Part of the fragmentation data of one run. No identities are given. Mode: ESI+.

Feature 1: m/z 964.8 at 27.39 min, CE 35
high: 657.3

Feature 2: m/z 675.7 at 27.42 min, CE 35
high: 427.3; 517.1; 630.5; 639.5; 657.4; 660.7
mid: 282.8; 348.2; 371.1; 611.9; 616.7; 658.7

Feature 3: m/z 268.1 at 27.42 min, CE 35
high: 212.1; 226.9; 249.4; 250.2
mid: 136.0; 224.1; 240.3; 244.5; 252.0
low: 97.9; 162.0; 204.9; 210.0; 211.0; 223.1; 225.5; 232.1; 251.1

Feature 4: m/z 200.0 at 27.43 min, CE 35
high: 158.8
low: 181.6

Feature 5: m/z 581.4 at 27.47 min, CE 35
high: 263.0; 330.5; 391.4; 451.8; 484.0; 539.9; 563.0; 564.0
mid: 256.4; 296.9; 314.2; 414.8; 536.9

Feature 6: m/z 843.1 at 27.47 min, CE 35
high: 377.2; 797.4; 815.7; 843.2

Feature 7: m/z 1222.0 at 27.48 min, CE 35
high: 1090.0; 1221.9
mid: 878.0; 879.0; 890.0; 978.0; 990.0; 1091.0
low: 462.3; 646.3; 766.5; 777.9; 779.2; 858.9; 866.2; 890.9; 978.9; 990.9

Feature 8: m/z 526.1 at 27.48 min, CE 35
high: 323.0; 327.2; 367.2; 385.0; 481.2; 508.9
mid: 177.2; 247.1; 267.3; 283.4; 341.2; 404.0; 423.3; 427.6; 485.1; 490.9; 507.8; 516.5

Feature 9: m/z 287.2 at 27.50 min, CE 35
high: 269.1
mid: 124.8; 148.9; 174.8; 198.8; 224.9; 241.2; 245.7; 259.2; 270.9
low: 123.0; 136.9; 163.1; 187.0; 191.1; 223.0; 231.2; 282.2

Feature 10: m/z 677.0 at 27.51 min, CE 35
high: 216.7; 368.3; 640.5; 647.8; 654.9; 657.1
mid: 384.4; 476.4; 630.7; 631.7; 635.1

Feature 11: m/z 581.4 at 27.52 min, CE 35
high: 407.1; 535.3; 539.8; 563.0; 564.1; 566.5; 569.9
mid: 271.5; 292.0; 313.1; 324.8; 393.5; 479.1; 481.9; 504.8; 545.7; 553.7; 581.8

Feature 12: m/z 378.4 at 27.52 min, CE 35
high: 333.1
mid: 193.1; 360.8
low: 116.9; 216.4; 292.4; 314.9; 316.0; 332.4; 337.0; 337.9; 349.4; 350.8; 354.9; 359.8

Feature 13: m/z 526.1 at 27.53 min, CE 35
high: 177.1; 327.3; 367.2; 385.3; 480.6; 489.6; 504.6; 508.0; 509.3
mid: 236.9; 264.8; 283.2; 309.3; 310.3; 322.6; 369.4; 375.3; 484.8

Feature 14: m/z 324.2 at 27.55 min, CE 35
high: 268.1
low: 212.1

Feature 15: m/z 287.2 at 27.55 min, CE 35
high: 269.1
mid: 160.9; 163.2; 189.1; 199.1; 214.9; 223.2; 225.0; 231.1; 245.1; 245.9; 259.2; 270.4; 271.1
low: 149.0; 233.3; 242.0; 247.0

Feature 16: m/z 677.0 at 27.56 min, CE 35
high: 206.1; 267.2; 560.0; 631.1; 662.4
mid: 586.6

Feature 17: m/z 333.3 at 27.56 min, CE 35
high: 116.9; 193.0; 314.9
mid: 138.9; 140.9; 175.0; 198.8; 257.0; 291.8; 333.2
low: 140.2; 235.5; 279.4; 287.1; 292.8; 297.1; 305.4; 318.0

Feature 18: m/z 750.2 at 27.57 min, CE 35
high: 291.1; 353.5; 455.4; 495.5; 623.9; 749.9
mid: 305.0; 631.2; 661.6; 670.1; 750.5

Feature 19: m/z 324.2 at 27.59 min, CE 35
high: 268.1
low: 212.1

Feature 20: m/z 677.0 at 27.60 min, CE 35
high: 366.4; 406.7; 557.2; 613.3; 617.4
mid: 279.0; 364.3; 594.8

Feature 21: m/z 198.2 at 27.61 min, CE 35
high: 68.9; 80.9; 82.9; 93.0; 94.9; 97.0; 106.9; 121.0
mid: 66.9; 78.9; 85.9; 99.9; 110.9; 114.0; 125.0; 128.1; 156.1; 180.1

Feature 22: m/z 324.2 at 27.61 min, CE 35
high: 268.1; 269.1
low: 213.1; 280.0; 283.9; 306.9; 308.4

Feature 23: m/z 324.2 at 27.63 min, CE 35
high: 268.1
low: 212.0

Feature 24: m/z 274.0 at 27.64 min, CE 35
high: 149.0; 161.1; 162.9; 217.0; 255.9
mid: 94.9; 123.2; 135.2; 164.1; 189.1; 191.2; 210.8; 228.9; 232.4; 233.1; 250.8; 259.6; 273.6

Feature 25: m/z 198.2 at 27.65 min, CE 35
high: 68.9; 80.8; 82.9; 92.9; 95.0; 96.9; 99.9; 106.9; 110.9; 113.9; 121.0
mid: 71.9; 78.9; 85.9; 125.0; 128.0; 163.1; 180.1

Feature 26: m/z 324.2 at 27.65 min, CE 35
high: 268.1; 269.1
low: 213.1; 283.6; 306.7; 307.4

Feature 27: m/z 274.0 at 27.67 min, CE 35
high: 94.8; 149.0; 150.1; 163.1; 175.1; 217.2; 232.7; 255.9
mid: 123.1; 135.0; 159.1; 177.2; 189.1; 204.1; 206.0; 246.0; 255.1; 273.9

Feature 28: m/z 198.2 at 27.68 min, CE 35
high: 68.9; 80.8; 82.9; 92.9; 94.9; 96.8; 100.0; 106.9; 110.9; 120.9
mid: 66.9; 71.8; 85.9; 114.0; 127.9; 156.2; 156.8; 180.0

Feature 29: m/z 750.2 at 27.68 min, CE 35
high: 703.8; 714.0
mid: 605.8; 750.5

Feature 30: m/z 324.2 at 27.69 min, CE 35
high: 268.0; 269.1
low: 212.1; 213.1

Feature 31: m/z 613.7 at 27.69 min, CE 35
high: 307.3; 415.0; 445.1; 455.0; 572.8; 595.3
mid: 237.0; 306.4; 308.5; 312.7; 314.6; 349.5; 353.2; 411.1; 419.3; 596.0
low: 215.3

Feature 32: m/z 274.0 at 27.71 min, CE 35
high: 163.1; 189.1; 255.0; 256.1
mid: 120.9; 123.1; 134.9; 149.1; 161.1; 175.0; 177.0; 203.1; 206.0; 215.1; 217.2; 228.3; 231.3; 233.0

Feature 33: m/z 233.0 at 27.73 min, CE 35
high: 191.8
mid: 209.8
low: 176.8; 194.8; 214.9; 217.9

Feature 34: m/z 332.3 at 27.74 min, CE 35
high: 314.0
mid: 258.8; 290.5; 315.1
low: 195.3; 222.0; 268.1; 274.4; 277.1; 286.2; 288.6; 291.1; 294.1; 302.0; 303.8; 308.9; 316.7; 332.2

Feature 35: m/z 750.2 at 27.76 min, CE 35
high: 626.8; 727.7
mid: 666.4; 719.6; 731.9; 734.7

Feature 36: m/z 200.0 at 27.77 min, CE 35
high: 158.9
low: 97.9; 112.0; 176.7; 182.0

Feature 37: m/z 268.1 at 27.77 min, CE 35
high: 211.9; 226.9; 250.1
mid: 136.0; 223.8; 235.9; 239.2; 240.7; 244.8; 249.3; 251.9; 268.0
low: 151.0; 152.1; 195.1; 195.8; 198.2; 225.3

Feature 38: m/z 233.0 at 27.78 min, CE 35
high: 191.7
mid: 209.8; 217.9
low: 176.9; 194.9; 215.1

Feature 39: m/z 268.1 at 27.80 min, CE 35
high: 212.1; 226.8; 250.1
mid: 155.0; 197.0; 223.1; 224.1; 225.1; 245.0; 249.5
low: 96.8; 195.1; 198.1; 208.2; 211.1; 241.2; 252.5; 268.0

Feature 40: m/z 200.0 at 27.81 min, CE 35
high: 158.8
low: 81.0; 96.8; 97.9; 107.9; 112.0; 181.8

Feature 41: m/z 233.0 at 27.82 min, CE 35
high: 191.8
mid: 209.8; 217.9
low: 177.0

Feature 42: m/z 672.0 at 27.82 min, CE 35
high: 354.2; 366.9; 371.2; 413.5; 455.1; 499.2; 519.3; 546.0; 607.8; 609.6; 611.2; 612.4; 625.0; 635.7; 653.8
mid: 424.9; 460.1; 636.5

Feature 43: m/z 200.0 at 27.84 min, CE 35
high: 158.8
low: 111.9; 181.8

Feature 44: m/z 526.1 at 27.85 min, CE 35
high: 177.0; 283.2; 327.3; 328.3; 341.0; 480.4; 490.7; 508.1; 509.0
mid: 213.3; 215.4; 220.8; 292.9; 306.9; 385.4; 463.5; 484.7; 525.7

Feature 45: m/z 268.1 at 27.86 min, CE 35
high: 212.2; 226.9; 249.9
mid: 195.1; 222.8; 225.0; 235.8; 240.1; 244.7; 247.9; 251.1; 267.9
low: 136.0; 178.1; 208.9; 221.5; 232.1; 252.4

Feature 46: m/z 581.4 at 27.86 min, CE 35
high: 255.2; 302.3; 382.5; 385.4; 506.0; 563.1; 564.1
mid: 279.3; 299.0

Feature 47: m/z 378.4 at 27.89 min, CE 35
high: 333.2
mid: 336.8
low: 116.7; 279.4; 307.1; 310.5; 315.2; 332.6; 335.1; 342.3; 349.4; 360.3; 361.1; 361.9; 378.2

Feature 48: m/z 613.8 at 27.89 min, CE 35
high: 307.4
mid: 305.3; 306.4; 349.5; 415.4; 473.0; 568.0; 613.8
low: 308.3; 323.2; 331.6; 370.9; 454.7; 474.0; 514.6; 569.7; 572.5; 596.3

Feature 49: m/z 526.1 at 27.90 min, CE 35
high: 177.1; 367.4; 447.6; 507.9; 508.9
mid: 205.2; 221.2; 239.0; 264.9; 316.0; 323.2; 339.2; 341.3; 379.3; 481.6; 511.0; 512.1
low: 425.3

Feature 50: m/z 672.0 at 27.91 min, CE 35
high: 357.1; 397.2; 427.3; 477.3; 513.2; 525.4; 608.0; 618.6; 626.5; 634.7; 654.0; 671.6
mid: 220.2; 395.1; 429.5; 591.4; 627.4; 654.9

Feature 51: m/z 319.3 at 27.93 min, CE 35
high: 179.0; 301.1
mid: 117.0; 141.0; 161.0; 256.7; 261.2; 263.3; 277.7
low: 121.0; 227.0; 241.1; 257.3; 273.1; 283.1; 302.1; 310.5; 313.1

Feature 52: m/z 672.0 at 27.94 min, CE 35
high: 218.8; 280.9; 364.3; 371.0; 376.7; 455.1; 513.2; 565.5; 609.1; 610.4; 614.4; 646.7; 652.7; 653.5
mid: 289.2; 429.2; 503.0; 633.8

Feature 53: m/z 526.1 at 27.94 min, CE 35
high: 175.3; 177.1; 205.0; 219.1; 283.3; 308.1; 309.2; 327.3; 341.3; 367.2; 385.3; 480.5; 508.7; 525.8
mid: 220.8; 285.7; 339.4; 507.7

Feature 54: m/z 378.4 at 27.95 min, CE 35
high: 333.0
mid: 336.9; 360.1; 361.0
low: 141.0; 289.0; 323.0; 334.9; 349.3; 357.7; 363.0; 363.6

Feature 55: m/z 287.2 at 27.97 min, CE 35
high: 246.0; 269.2
mid: 149.0; 156.0; 162.9; 177.2; 179.0; 187.0; 213.2; 222.8; 229.3; 231.1; 241.1; 245.1; 257.2; 270.1; 271.0; 271.9

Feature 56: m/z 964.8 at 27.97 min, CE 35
high: 743.1; 929.6

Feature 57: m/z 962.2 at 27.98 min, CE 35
high: 943.2; 944.7
mid: 824.4; 915.9

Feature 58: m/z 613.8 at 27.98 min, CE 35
high: 305.4; 306.3; 307.4; 308.2; 352.7; 415.1; 427.3; 567.6; 577.7; 597.0; 605.4; 612.0
mid: 222.3; 269.2; 283.1; 459.3; 579.8; 613.6

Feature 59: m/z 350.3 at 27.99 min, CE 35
high: 305.0; 333.1
mid: 165.0; 308.8; 322.2; 332.2
low: 150.8; 174.9; 208.9; 211.1; 219.1; 223.1; 251.1; 285.2; 285.9; 287.1; 294.8; 314.1

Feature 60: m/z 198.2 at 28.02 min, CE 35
high: 68.9; 80.9; 82.9; 92.9; 94.8; 96.8; 100.0; 107.0; 111.0; 113.9; 121.0; 128.1
mid: 71.9; 85.9; 125.1; 139.1; 156.1; 180.2

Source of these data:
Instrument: LTQ-FT (Thermo Fisher Scientific)
Run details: blank injection
Project: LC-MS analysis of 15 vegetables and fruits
